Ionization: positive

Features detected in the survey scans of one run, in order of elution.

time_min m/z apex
16.61 102.128 4.2e1
16.61 559.490 1.1e1
16.61 479.436 6.1e0
16.62 570.456 1.4e1
16.62 425.206 8.1e0
16.63 550.536 3.0e1
16.63 611.189 1.4e1
16.63 577.550 1.6e1
16.63 531.390 1.3e1
16.64 666.702 1.2e1
16.65 568.579 2.5e1
16.65 149.929 6.9e0
16.66 167.033 4.2e1
16.66 146.983 3.9e1
16.66 805.545 3.2e1
16.66 588.545 2.2e1
16.67 650.666 2.2e1
16.67 171.149 1.1e1
16.67 696.700 8.3e0
16.68 591.578 1.2e1
16.68 251.184 5.1e0
16.68 648.634 2.7e1
16.68 566.566 2.6e1
16.68 594.606 2.6e1
16.68 143.955 1.5e1
16.68 565.556 1.5e1
16.68 577.541 1.2e1
16.68 637.659 1.1e1
16.69 184.993 2.1e1
16.69 595.591 1.8e1
16.69 139.992 1.8e1
16.69 372.322 1.5e1
16.69 533.503 1.4e1
16.69 553.533 1.4e1
16.69 535.499 1.3e1
16.70 538.531 2.7e1
16.70 688.687 1.4e1
16.70 640.557 8.1e0
16.71 512.517 1.1e1
16.71 111.521 9.8e0
16.71 112.113 7.1e0
16.72 578.567 2.5e1
16.72 691.693 6.1e0
16.73 415.292 1.6e1
16.73 630.602 1.5e1
16.73 804.561 1.1e1
16.73 124.085 1.1e1
16.74 564.545 2.9e1
16.74 158.962 7.1e0
16.74 639.682 7.1e0
16.74 716.678 7.1e0
16.74 606.596 3.4e1
16.74 526.534 2.0e1
16.74 595.608 1.5e1
16.74 173.079 8.1e0
16.75 580.574 3.5e1
16.75 608.612 3.2e1
16.75 592.587 3.0e1
16.75 540.542 2.0e1
16.75 656.603 1.6e1
16.75 105.953 1.1e1
16.75 653.684 9.1e0
16.76 614.470 7.4e0
16.77 587.519 1.2e1
16.78 622.634 2.7e1
16.78 443.331 2.1e1
16.78 662.643 2.0e1
16.78 215.127 1.7e1
16.78 102.077 1.3e1
16.79 578.561 2.8e1
16.79 562.534 2.7e1
16.79 512.516 1.5e1
16.79 184.984 1.3e1
16.79 631.604 1.1e1
16.79 590.557 2.5e1
16.79 551.180 2.4e1
16.79 636.641 1.8e1
16.79 670.624 1.2e1
16.79 143.964 1.1e1
16.79 483.378 9.1e0
16.80 543.132 4.0e1
16.80 551.536 2.1e1
16.80 644.607 1.6e1
16.80 650.657 1.6e1
16.80 549.511 1.2e1
16.81 102.127 3.5e1
16.81 630.587 2.2e1
16.81 672.635 2.0e1
16.81 399.312 1.9e1
16.81 129.982 1.3e1
16.82 550.189 4.7e1
16.82 604.575 3.1e1
16.82 406.331 3.0e1
16.82 103.957 2.3e1
16.82 596.603 2.2e1
16.82 536.503 2.1e1
16.82 102.084 1.5e1
16.82 542.561 1.5e1
16.82 521.488 1.3e1
16.82 259.152 1.3e1
16.83 618.601 2.9e1
16.83 536.521 2.6e1
16.83 564.201 1.5e1
16.84 273.169 3.9e1
16.84 414.285 3.7e1
16.84 620.610 3.1e1
16.84 546.498 1.8e1
16.84 666.693 1.0e1
16.84 645.596 9.1e0
16.85 632.617 2.4e1
16.85 610.635 2.3e1
16.85 602.552 2.2e1
16.85 664.680 1.7e1
16.85 414.267 2.9e1
16.85 590.569 2.6e1
16.85 634.620 2.2e1
16.85 570.472 1.7e1
16.85 563.533 1.0e1
16.86 443.341 2.0e1
16.86 635.626 1.9e1
16.87 574.532 1.3e1
16.87 575.442 1.0e1
16.87 331.207 1.0e1
16.88 522.505 1.6e1
16.88 567.556 1.6e1
16.88 443.326 1.5e1
16.88 581.594 1.5e1
16.88 520.482 1.1e1
16.89 594.592 3.2e1
16.89 393.308 2.6e1
16.89 550.530 2.4e1
16.89 660.639 2.2e1
16.89 663.458 1.1e1
16.89 541.137 9.1e0
16.90 636.642 2.1e1
16.90 149.936 1.3e1
16.90 265.967 1.2e1
16.90 634.629 3.3e1
16.90 580.578 3.3e1
16.90 603.571 1.2e1
16.90 124.091 1.1e1
16.91 568.588 2.4e1
16.91 217.110 1.9e1
16.91 102.094 1.2e1
16.91 707.471 8.4e0
16.92 592.570 3.0e1
16.92 596.611 2.8e1
16.92 508.483 1.6e1
16.92 617.566 1.4e1
16.93 618.591 2.6e1
16.93 301.144 1.6e1
16.93 149.026 1.4e1
16.93 532.498 1.4e1
16.94 102.130 3.6e1
16.94 604.570 2.0e1
16.94 510.489 1.5e1
16.95 585.502 1.0e1
16.95 259.153 1.0e1
16.96 443.334 1.9e1
16.96 256.231 1.5e1
16.96 526.519 1.5e1
16.96 170.095 1.2e1
16.96 619.615 1.0e1
16.96 667.606 9.7e0
16.96 173.132 2.3e1
16.96 624.652 1.2e1
16.97 422.303 2.1e1
16.98 650.670 4.4e1
16.98 431.332 4.1e1
16.98 339.649 4.0e1
16.98 209.160 3.3e1
16.98 340.930 2.6e1
16.99 390.303 3.9e1
16.99 384.356 3.5e1
17.00 240.237 4.7e1
17.00 366.329 2.3e1
17.00 208.170 1.6e1
17.00 665.692 8.1e0
17.01 340.780 3.3e1
17.01 249.174 3.0e1
17.01 221.171 1.9e1
17.01 625.626 8.1e0
17.01 175.151 3.8e1
17.01 571.481 1.2e1
17.03 622.627 2.7e1
17.03 626.652 1.2e1
17.03 587.502 1.0e1
17.03 112.087 1.0e1
17.04 589.537 1.8e1
17.04 229.135 1.0e1
17.05 664.664 2.3e1
17.05 393.317 1.5e1
17.05 651.651 1.5e1
17.05 598.608 1.2e1
17.05 141.959 1.0e1
17.06 182.192 3.4e1
17.06 662.652 3.2e1
17.06 535.484 1.1e1
17.06 721.574 1.0e1
17.06 528.552 9.1e0
